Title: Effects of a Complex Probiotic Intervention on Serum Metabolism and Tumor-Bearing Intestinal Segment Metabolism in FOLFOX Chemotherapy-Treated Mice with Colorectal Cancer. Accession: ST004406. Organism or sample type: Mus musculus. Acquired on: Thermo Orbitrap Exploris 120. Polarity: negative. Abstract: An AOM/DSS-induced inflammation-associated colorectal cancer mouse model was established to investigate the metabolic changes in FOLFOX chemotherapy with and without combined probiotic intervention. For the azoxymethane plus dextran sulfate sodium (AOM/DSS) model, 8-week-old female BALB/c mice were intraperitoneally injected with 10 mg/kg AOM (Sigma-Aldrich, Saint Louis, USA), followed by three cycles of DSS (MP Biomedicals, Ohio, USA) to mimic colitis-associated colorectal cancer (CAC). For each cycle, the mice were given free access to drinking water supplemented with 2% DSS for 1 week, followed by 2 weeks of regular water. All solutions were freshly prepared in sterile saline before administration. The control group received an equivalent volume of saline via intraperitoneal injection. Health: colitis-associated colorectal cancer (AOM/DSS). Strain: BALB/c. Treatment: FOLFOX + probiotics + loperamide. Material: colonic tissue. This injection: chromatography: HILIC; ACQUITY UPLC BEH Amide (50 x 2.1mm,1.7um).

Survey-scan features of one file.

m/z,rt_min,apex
88.004,0.78,1.3e6
130.022,0.78,7.5e5
234.033,0.78,7.0e5
930.577,0.78,5.5e5
100.012,0.78,5.2e5
227.014,0.78,4.7e5
363.066,0.78,4.3e5
249.062,0.78,4.2e5
321.081,0.78,4.1e5
699.296,0.78,4.0e5
499.291,0.78,3.1e5
192.022,0.78,2.4e5
154.014,0.78,1.9e5
975.626,0.78,1.9e5
485.201,0.78,1.9e5
137.024,0.78,1.7e5
363.049,0.78,1.6e5
321.027,0.78,1.5e5
83.013,0.79,9.9e5
932.591,0.79,5.6e5
346.040,0.79,4.9e5
354.081,0.79,3.4e5
915.541,0.79,3.2e5
906.532,0.79,2.4e5
908.543,0.79,2.4e5
337.055,0.79,1.7e5
895.566,0.79,1.6e5
175.097,0.79,1.5e5
1012.588,0.79,1.4e5
112.003,0.80,3.7e5
275.040,0.80,2.8e5
303.071,0.80,2.6e5
304.028,0.80,2.1e5
314.017,0.80,2.1e5
253.013,0.80,1.9e5
164.035,0.80,1.4e5
674.314,0.81,3.8e5
339.038,0.81,3.6e5
289.030,0.81,1.8e5
1013.590,0.81,1.8e5
281.050,0.81,1.8e5
166.014,0.81,1.7e5
939.546,0.81,1.6e5
987.578,0.81,1.5e5
169.011,0.81,1.5e5
128.035,0.82,3.9e5
307.066,0.82,2.2e5
87.045,0.83,1.4e6
83.025,0.83,9.8e5
413.162,0.83,8.4e5
415.178,0.83,5.7e5
148.040,0.83,5.1e5
370.230,0.83,2.0e5
287.003,0.83,2.0e5
145.014,0.84,1.3e6
143.071,0.84,4.7e5
355.065,0.84,4.1e5
703.327,0.84,2.9e5
112.012,0.84,2.9e5
117.928,0.84,2.2e5
561.253,0.84,2.1e5
120.979,0.84,1.9e5
201.112,0.84,1.7e5
671.302,0.84,1.7e5
96.009,0.84,1.7e5
235.034,0.84,1.5e5
330.012,0.84,1.4e5
315.001,0.85,1.0e6
381.030,0.85,9.6e5
97.004,0.85,4.9e5
432.222,0.85,3.7e5
251.040,0.85,2.4e5
312.002,0.85,2.3e5
94.029,0.85,2.3e5
292.030,0.85,2.1e5
379.014,0.85,1.6e5
124.987,0.85,1.4e5
928.575,0.85,1.4e5
290.944,0.86,6.4e5
471.240,0.86,3.9e5
210.043,0.86,3.7e5
409.002,0.86,3.7e5
956.606,0.86,3.4e5
305.012,0.86,3.0e5
954.593,0.86,3.0e5
280.029,0.86,2.9e5
82.954,0.86,2.7e5
139.002,0.86,2.1e5
978.590,0.86,1.9e5
288.928,0.86,1.7e5
668.302,0.86,1.7e5
173.118,0.87,1.5e6
198.028,0.87,1.4e6
417.051,0.87,1.2e6
282.008,0.87,1.1e6
433.024,0.87,9.4e5
393.028,0.87,7.5e5
297.982,0.87,5.1e5
121.999,0.87,4.1e5
72.993,0.87,3.3e5
410.055,0.87,3.2e5
426.029,0.87,2.9e5
337.039,0.87,2.5e5
333.007,0.87,2.2e5
518.002,0.87,1.8e5
307.029,0.87,1.7e5
167.020,0.87,1.6e5
1006.622,0.87,1.6e5
258.024,0.89,1.0e6
331.053,0.89,5.8e5
369.006,0.89,4.6e5
497.287,0.89,4.1e5
191.013,0.89,2.5e5
203.022,0.89,1.5e5
324.073,0.90,1.3e6
257.077,0.90,1.1e6
320.072,0.90,4.5e5
271.040,0.90,1.8e5
675.297,0.91,1.5e6
175.024,0.91,8.2e5
353.232,0.91,4.3e5
309.081,0.91,3.9e5
204.066,0.91,3.6e5
431.092,0.91,1.9e5
308.985,0.91,1.7e5
290.051,0.91,1.4e5
272.025,0.91,1.3e5
376.305,0.92,1.4e6
575.267,0.92,1.0e6
275.051,0.92,8.9e5
574.285,0.92,8.8e5
557.258,0.92,6.4e5
446.238,0.92,5.4e5
323.087,0.92,4.1e5
673.281,0.92,2.7e5
156.066,0.92,1.8e5
291.071,0.92,1.6e5
271.075,0.93,4.3e5
308.097,0.93,2.9e5
465.245,0.93,2.5e5
146.024,0.93,2.5e5
579.240,0.93,2.1e5
120.020,0.93,1.9e5
161.045,0.93,1.9e5
481.220,0.93,1.8e5
595.212,0.93,1.5e5
339.056,0.93,1.4e5
484.193,0.93,1.3e5
281.088,0.94,4.0e5
468.220,0.94,1.7e5
584.222,0.94,1.6e5
145.050,0.94,1.5e5
451.009,0.94,1.5e5
386.032,0.95,3.1e5
329.232,0.95,2.3e5
384.980,0.95,2.1e5
565.274,0.95,1.8e5
84.009,0.96,4.3e5
196.985,0.96,3.1e5
199.959,0.96,2.2e5
288.011,0.96,2.2e5
201.996,0.96,2.1e5
270.985,0.96,2.0e5
568.248,0.96,2.0e5
275.012,0.96,1.7e5
349.057,0.96,1.7e5
351.055,0.96,1.3e5
272.038,0.97,4.7e5
255.011,0.97,4.3e5
181.011,0.97,4.3e5
307.083,0.97,2.8e5
533.294,0.97,2.5e5
183.986,0.97,2.0e5
277.038,0.97,2.0e5
194.990,0.97,1.7e5
180.029,0.97,1.6e5
211.021,0.97,1.6e5
212.017,0.97,1.6e5
235.973,0.97,1.5e5
237.060,0.97,1.4e5
101.024,0.98,1.1e6
323.061,0.98,5.9e5
340.087,0.98,5.6e5
212.040,0.98,4.3e5
114.019,0.98,3.4e5
413.055,0.98,3.2e5
119.034,0.98,2.0e5
402.007,0.98,2.0e5
159.965,0.98,1.8e5
257.986,0.98,1.8e5
248.034,0.98,1.7e5
202.025,0.98,1.6e5
265.066,0.98,1.5e5
376.087,0.98,1.3e5
290.986,0.98,1.3e5
217.002,1.00,1.0e6
202.071,1.00,5.0e5
162.939,1.00,4.8e5
143.991,1.00,4.5e5
466.983,1.00,1.7e5
72.017,1.00,1.6e5
158.988,1.00,1.3e5
159.029,1.01,2.9e5
761.578,1.01,2.4e5
219.977,1.01,1.5e5
366.132,1.01,1.5e5
146.965,1.02,1.4e6
201.025,1.02,1.1e6
144.030,1.02,2.8e5
85.004,1.02,1.4e5
124.991,1.03,1.3e6
72.009,1.03,1.9e5
287.610,1.03,1.3e5
116.972,1.05,6.0e5
132.946,1.05,1.9e5
174.977,1.05,1.5e5
223.996,1.06,9.0e5
135.920,1.06,7.2e5
121.943,1.06,6.1e5
209.948,1.06,4.7e5
134.047,1.06,4.1e5
317.017,1.06,2.3e5
238.048,1.06,2.2e5
137.917,1.06,2.2e5
118.969,1.06,2.0e5
359.993,1.06,1.8e5
872.583,1.06,1.6e5
311.222,1.06,1.5e5
176.980,1.06,1.5e5
186.983,1.06,1.4e5
193.024,1.06,1.3e5
226.983,1.07,8.3e5
409.090,1.07,4.8e5
822.565,1.07,4.7e5
321.094,1.07,4.6e5
303.137,1.07,4.2e5
357.996,1.07,3.8e5
245.006,1.07,3.7e5
373.970,1.07,3.5e5
226.976,1.07,2.9e5
790.539,1.07,2.9e5
314.064,1.07,2.8e5
229.008,1.07,2.8e5
244.022,1.07,2.5e5
764.519,1.07,2.5e5
96.969,1.07,2.4e5
171.888,1.07,2.3e5
261.018,1.07,2.2e5
228.980,1.07,2.1e5
166.860,1.07,2.0e5
485.090,1.07,1.9e5
780.564,1.07,1.9e5
168.857,1.07,1.9e5
126.987,1.07,1.8e5
317.065,1.07,1.7e5
182.949,1.07,1.7e5
361.200,1.07,1.7e5
180.016,1.07,1.7e5
152.883,1.07,1.7e5
150.886,1.07,1.7e5
258.054,1.07,1.7e5
153.868,1.07,1.6e5
293.054,1.07,1.5e5
852.502,1.07,1.5e5
868.559,1.07,1.4e5
375.968,1.07,1.4e5
112.015,1.07,1.4e5
157.908,1.07,1.4e5
869.563,1.07,1.4e5
848.581,1.07,1.4e5
130.957,1.07,1.4e5
261.053,1.07,1.3e5
794.544,1.08,1.3e6
816.529,1.08,1.0e6
844.560,1.08,1.0e6
792.528,1.08,1.0e6
820.560,1.08,7.4e5
768.528,1.08,5.8e5
112.896,1.08,3.7e5
842.544,1.08,3.1e5
182.929,1.08,2.8e5
840.528,1.08,2.2e5
297.073,1.08,2.2e5
387.193,1.08,1.7e5
329.190,1.08,1.6e5
411.088,1.08,1.5e5
247.003,1.08,1.4e5
406.207,1.08,1.4e5
369.060,1.10,6.3e5
737.534,1.10,5.2e5
367.044,1.10,4.8e5
146.866,1.10,2.5e5
303.082,1.10,1.4e5
401.099,1.11,1.6e5
200.056,1.12,9.7e5
281.014,1.12,4.9e5
281.019,1.12,2.9e5
110.024,1.12,2.9e5
872.008,1.12,2.3e5
281.008,1.12,2.0e5
328.077,1.12,1.9e5
918.504,1.12,1.4e5
873.339,1.13,3.5e5
697.327,1.13,2.6e5
356.981,1.13,2.4e5
623.994,1.13,2.1e5
874.671,1.13,2.1e5
1107.012,1.13,1.8e5
801.337,1.13,1.8e5
244.058,1.13,1.7e5
784.002,1.13,1.6e5
999.011,1.13,1.5e5
1047.022,1.13,1.5e5
657.999,1.13,1.3e5
70.946,1.14,9.0e5
140.975,1.14,8.7e5
195.975,1.14,8.1e5
1052.012,1.14,6.3e5
72.943,1.14,6.2e5
694.664,1.14,5.7e5
193.978,1.14,5.7e5
695.330,1.14,5.5e5
693.999,1.14,5.3e5
838.668,1.14,5.1e5
320.064,1.14,4.8e5
1050.015,1.14,4.8e5
839.999,1.14,4.6e5
197.972,1.14,4.3e5
980.675,1.14,3.7e5
947.006,1.14,3.4e5
462.987,1.14,3.3e5
696.662,1.14,3.1e5
1048.019,1.14,2.9e5
301.981,1.14,2.6e5
328.482,1.14,2.5e5
498.988,1.14,2.5e5
498.323,1.14,2.5e5
834.010,1.14,2.5e5
872.673,1.14,2.4e5
925.012,1.14,2.2e5
354.984,1.14,2.2e5
676.998,1.14,2.1e5
330.479,1.14,2.1e5
97.965,1.14,2.0e5
517.988,1.14,1.9e5
928.340,1.14,1.9e5
515.991,1.14,1.8e5
917.511,1.14,1.8e5
621.997,1.14,1.7e5
125.946,1.14,1.7e5
840.666,1.14,1.7e5
983.341,1.14,1.7e5
766.666,1.14,1.6e5
926.343,1.14,1.5e5
659.994,1.14,1.5e5
782.337,1.14,1.5e5
876.003,1.14,1.5e5
248.979,1.14,1.5e5
979.014,1.14,1.5e5
409.984,1.14,1.4e5
803.998,1.14,1.4e5
1077.021,1.14,1.4e5
324.199,1.14,1.3e5
460.990,1.14,1.3e5
836.006,1.15,7.5e5
836.672,1.15,5.1e5
87.972,1.15,4.5e5
693.333,1.15,3.8e5
695.996,1.15,3.8e5
284.087,1.15,3.6e5
785.001,1.15,3.1e5
1049.352,1.15,2.9e5
144.969,1.15,2.9e5
978.680,1.15,2.8e5
89.969,1.15,2.8e5
692.668,1.15,2.7e5
329.481,1.15,2.3e5
697.994,1.15,2.3e5
875.335,1.15,2.0e5
1105.020,1.15,1.9e5
785.666,1.15,1.9e5
944.678,1.15,1.9e5
925.677,1.15,1.7e5
658.665,1.15,1.7e5
596.493,1.15,1.6e5
497.657,1.15,1.6e5
767.333,1.15,1.6e5
1032.349,1.15,1.5e5
943.347,1.15,1.4e5
803.334,1.15,1.3e5
945.008,1.16,5.2e5
1051.347,1.16,3.5e5
783.003,1.16,3.1e5
942.012,1.16,2.9e5
784.335,1.16,2.4e5
874.005,1.16,2.3e5
499.654,1.16,2.1e5
783.670,1.16,1.9e5
834.676,1.16,1.9e5
731.997,1.16,1.7e5
